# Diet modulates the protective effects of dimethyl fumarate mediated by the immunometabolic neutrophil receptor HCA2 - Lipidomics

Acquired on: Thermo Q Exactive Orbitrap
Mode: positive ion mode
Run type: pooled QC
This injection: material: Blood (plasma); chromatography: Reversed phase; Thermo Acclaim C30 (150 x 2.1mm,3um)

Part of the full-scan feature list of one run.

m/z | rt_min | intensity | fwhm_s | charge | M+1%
684.611 | 16.31 | 1.0e7 | 15 | 1 | 48
1316.056 | 16.31 | 5.9e6 | 13 | 1 | 88
1284.090 | 16.31 | 3.8e6 | 13 | 1 | 81
729.523 | 16.31 | 3.4e6 | 13 | 1 | 56
697.606 | 16.31 | 2.6e6 | 15 | 1 | 69
645.542 | 16.31 | 1.9e6 | 19 | 1 | 42
605.548 | 16.31 | 1.8e6 | 10 | 1 | 43
1300.925 | 16.31 | 1.2e6 | 10 | 3 | 118
640.585 | 16.31 | 1.2e6 | 13 | 1 | 39
797.508 | 16.31 | 1.1e6 | 13 | 1 | 39
880.672 | 16.31 | 1.1e6 | 13 | 1 | 70
746.512 | 16.31 | 8.5e5 | 13 | 1 | 46
719.494 | 16.31 | 7.5e5 | 13 | 1 | 33
325.016 | 16.31 | 7.2e5 | 13 | 2 | 41
325.267 | 16.31 | 5.7e5 | 13 | - | -
699.634 | 16.31 | 4.9e5 | 10 | - | -
1001.471 | 16.31 | 4.3e5 | 13 | - | -
947.501 | 16.31 | 4.2e5 | 13 | - | -
712.643 | 16.31 | 3.4e5 | 13 | - | -
856.617 | 16.31 | 3.4e5 | 16 | - | -
645.616 | 16.31 | 3.4e5 | 15 | - | -
773.658 | 16.31 | 2.6e5 | 16 | - | -
411.345 | 16.36 | 6.1e6 | 14 | 1 | 29
878.697 | 16.36 | 5.3e6 | 18 | 1 | 57
776.651 | 16.36 | 2.6e6 | 18 | 1 | 50
827.699 | 16.36 | 2.4e6 | 15 | - | -
656.535 | 16.36 | 2.0e6 | 13 | 1 | 43
661.489 | 16.36 | 1.4e6 | 13 | - | -
865.498 | 16.36 | 1.2e6 | 13 | 1 | 44
933.486 | 16.36 | 1.1e6 | 13 | 1 | 46
698.628 | 16.36 | 6.6e5 | 13 | - | -
786.634 | 16.36 | 5.7e5 | 14 | - | -
941.719 | 16.36 | 2.4e5 | 30 | 1 | 40
1216.064 | 16.41 | 1.8e6 | 14 | 1 | 84
1242.078 | 16.41 | 9.2e5 | 16 | 1 | 82
603.531 | 16.41 | 6.8e5 | 14 | 1 | 52
830.601 | 16.41 | 5.0e5 | 11 | - | -
908.733 | 16.41 | 4.6e5 | 14 | - | -
802.667 | 16.45 | 8.0e6 | 18 | 1 | 55
1326.099 | 16.45 | 5.7e6 | 11 | 1 | 86
